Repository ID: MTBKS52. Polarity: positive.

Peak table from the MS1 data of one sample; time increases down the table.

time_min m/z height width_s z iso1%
15.26 285.914 1.4e1 7 - -
15.26 103.956 1.4e1 7 - -
15.26 553.573 1.0e1 5 - -
15.26 676.646 9.1e0 5 - -
15.26 651.675 9.1e0 4 - -
15.27 548.523 2.6e1 9 - -
15.27 496.493 2.2e1 5 - -
15.27 128.957 1.1e1 9 - -
15.28 494.822 3.5e1 5 - -
15.28 224.997 2.3e1 3 - -
15.28 156.996 2.1e1 3 - -
15.28 610.637 1.8e1 4 - -
15.28 240.890 1.3e1 7 - -
15.28 621.606 1.3e1 8 - -
15.28 102.009 8.1e0 4 - -
15.29 100.961 2.8e1 12 - -
15.29 636.658 1.9e1 4 - -
15.29 634.638 1.8e1 7 - -
15.29 354.936 1.8e1 5 - -
15.29 532.508 1.5e1 5 - -
15.29 114.091 5.1e0 5 - -
15.30 538.530 2.7e1 10 - -
15.30 256.917 2.4e1 13 - -
15.30 302.901 2.4e1 5 - -
15.31 526.540 2.2e1 7 - -
15.31 594.587 1.8e1 3 - -
15.31 111.278 1.4e1 4 - -
15.31 535.509 1.4e1 4 - -
15.31 650.661 1.3e1 4 - -
15.31 604.586 2.1e1 5 - -
15.31 109.023 8.1e0 6 - -
15.32 512.506 2.4e1 6 - -
15.32 103.961 1.8e1 8 - -
15.32 102.132 1.4e1 3 - -
15.32 456.460 1.3e1 3 - -
15.32 101.969 1.2e1 6 - -
15.32 356.844 1.2e1 4 - -
15.32 454.793 9.1e0 3 - -
15.33 578.571 2.3e1 4 - -
15.33 520.492 2.1e1 7 - -
15.33 113.515 1.3e1 4 - -
15.33 111.686 6.6e0 5 - -
15.34 137.972 2.1e1 5 - -
15.34 498.495 1.9e1 3 - -
15.34 570.500 1.2e1 4 - -
15.34 102.516 8.7e0 3 - -
15.34 472.486 5.1e0 4 - -
15.35 146.984 2.9e1 23 - -
15.35 286.908 2.6e1 6 - -
15.35 244.889 2.1e1 5 - -
15.35 648.642 2.0e1 8 - -
15.35 618.605 1.9e1 6 - -
15.35 928.227 1.1e1 4 - -
15.35 303.905 1.1e1 4 - -
15.35 645.642 1.0e1 4 - -
15.35 544.487 1.0e1 4 - -
15.35 111.283 9.1e0 3 - -
15.36 510.516 2.4e1 5 - -
15.36 492.461 1.3e1 5 - -
15.36 313.912 2.7e1 8 - -
15.36 623.635 1.6e1 6 - -
15.36 111.925 7.9e0 5 - -
15.36 160.985 6.1e0 4 - -
15.37 137.966 2.0e1 6 - -
15.37 692.645 1.9e1 5 - -
15.37 630.592 1.8e1 5 - -
15.37 313.279 1.5e1 6 - -
15.37 655.672 6.1e0 5 - -
15.38 536.522 3.4e1 7 - -
15.38 580.588 2.6e1 7 - -
15.38 498.508 1.7e1 8 - -
15.38 167.986 1.6e1 4 - -
15.38 656.602 1.3e1 6 - -
15.38 122.964 5.1e0 5 - -
15.39 576.561 2.8e1 7 - -
15.39 552.553 2.7e1 5 - -
15.39 500.506 1.3e1 4 - -
15.39 182.191 1.3e1 10 - -
15.39 102.509 9.1e0 6 - -
15.39 541.722 4.1e0 4 - -
15.40 112.968 1.5e1 4 - -
15.40 561.519 9.9e0 6 - -
15.41 548.522 2.6e1 4 - -
15.41 634.627 2.2e1 5 - -
15.41 560.533 2.2e1 6 - -
15.41 496.494 2.2e1 9 - -
15.41 508.504 1.8e1 5 - -
15.41 664.696 1.6e1 6 - -
15.41 185.985 1.4e1 6 - -
15.41 171.149 1.0e1 5 - -
15.41 442.454 6.1e0 4 - -
15.41 472.864 5.1e0 6 - -
15.42 508.491 2.1e1 8 - -
15.42 551.537 1.3e1 3 - -
15.42 693.646 1.1e1 5 - -
15.42 487.370 1.0e1 8 - -
15.42 181.996 1.0e1 2 - -
15.42 100.072 9.3e0 5 - -
15.42 183.969 2.0e1 6 - -
15.42 163.996 1.7e1 4 - -
15.42 506.478 1.7e1 3 - -
15.42 125.971 1.3e1 16 - -
15.43 610.647 1.9e1 4 - -
15.43 484.485 1.7e1 4 - -
15.43 300.898 1.2e1 3 - -
15.43 109.521 1.0e1 10 - -
15.43 391.288 7.1e0 4 - -
15.45 538.534 3.6e1 11 - -
15.45 402.838 9.2e0 8 - -
15.46 224.996 2.5e1 5 - -
15.46 302.894 1.2e1 5 - -
15.47 523.525 1.7e1 4 - -
15.47 658.634 1.5e1 5 - -
15.47 563.534 2.0e1 6 - -
15.47 607.618 1.8e1 3 - -
15.47 494.480 1.3e1 4 - -
15.47 521.500 8.1e0 4 - -
15.47 492.814 7.1e0 5 - -
15.47 136.063 7.1e0 3 - -
15.48 566.566 2.8e1 6 - -
15.48 554.570 2.2e1 5 - -
15.48 569.593 1.5e1 6 - -
15.48 101.965 1.3e1 13 - -
15.48 334.314 5.1e0 3 - -
15.49 158.966 2.1e1 7 - -
15.49 539.554 1.6e1 6 - -
15.49 185.990 1.3e1 9 - -
15.49 113.521 1.1e1 12 - -
15.49 495.473 1.0e1 3 - -
15.49 612.550 9.1e0 5 - -
15.50 548.523 2.7e1 4 - -
15.50 103.960 1.8e1 12 - -
15.51 552.552 3.1e1 5 - -
15.51 602.573 2.3e1 6 - -
15.51 636.633 2.3e1 4 - -
15.51 644.628 1.3e1 6 - -
15.51 136.024 1.1e1 8 - -
15.52 302.907 1.8e1 5 - -
15.52 100.957 1.4e1 7 - -
15.52 456.459 9.4e0 5 - -
15.52 687.671 7.1e0 4 - -
15.53 616.591 1.9e1 8 - -
15.53 581.596 2.4e1 4 - -
15.53 532.489 1.6e1 4 - -
15.53 163.997 1.4e1 3 - -
15.53 451.790 1.4e1 8 - -
15.53 155.001 1.1e1 7 - -
15.54 105.961 1.1e1 8 - -
15.54 124.091 6.1e0 7 - -
15.55 594.593 2.8e1 4 - -
15.55 526.537 2.4e1 6 - -
15.55 496.495 2.1e1 6 - -
15.56 241.890 3.7e1 19 - -
15.56 522.499 2.8e1 5 - -
15.56 604.584 2.7e1 5 1 56
15.56 480.481 1.5e1 4 - -
15.56 128.953 7.1e0 4 - -
15.57 183.971 2.3e1 7 - -
15.57 102.508 1.3e1 10 - -
15.58 115.969 3.6e1 6 - -
15.58 244.890 1.7e1 6 - -
15.58 565.545 1.6e1 3 - -
15.58 597.624 1.3e1 4 - -
15.58 751.550 7.1e0 4 - -
15.58 562.541 3.7e1 15 - -
15.58 564.551 3.6e1 4 - -
15.58 101.510 3.5e1 16 - -
15.58 548.525 3.0e1 5 - -
15.58 100.963 2.2e1 7 - -
15.58 479.484 1.3e1 5 - -
15.58 110.522 1.3e1 8 - -
15.58 523.508 1.1e1 6 - -
15.58 631.614 8.1e0 4 - -
15.59 534.517 2.2e1 10 - -
15.59 637.650 1.6e1 9 - -
15.59 109.523 1.4e1 4 - -
15.59 638.631 1.3e1 6 - -
15.59 647.629 9.1e0 5 - -
15.60 140.964 2.9e1 9 - -
15.61 578.574 3.3e1 7 - -
15.61 592.591 2.9e1 7 - -
15.61 634.631 2.3e1 4 - -
15.61 658.640 1.9e1 2 - -
15.62 282.924 1.0e1 3 - -
15.62 272.903 9.1e0 5 - -
15.63 574.537 2.5e1 5 - -
15.63 113.519 1.1e1 5 - -
15.64 146.988 2.3e1 5 - -
15.64 551.548 2.1e1 4 - -
15.64 690.686 1.5e1 5 - -
15.64 524.519 2.8e1 6 - -
15.64 620.615 2.2e1 5 - -
15.64 560.525 2.0e1 4 - -
15.64 114.016 2.0e1 12 - -
15.64 103.957 1.9e1 3 - -
15.64 621.607 1.6e1 3 - -
15.64 565.556 1.3e1 4 - -
15.64 109.520 8.9e0 17 - -
15.64 215.120 6.1e0 4 - -
15.65 453.784 3.2e1 3 - -
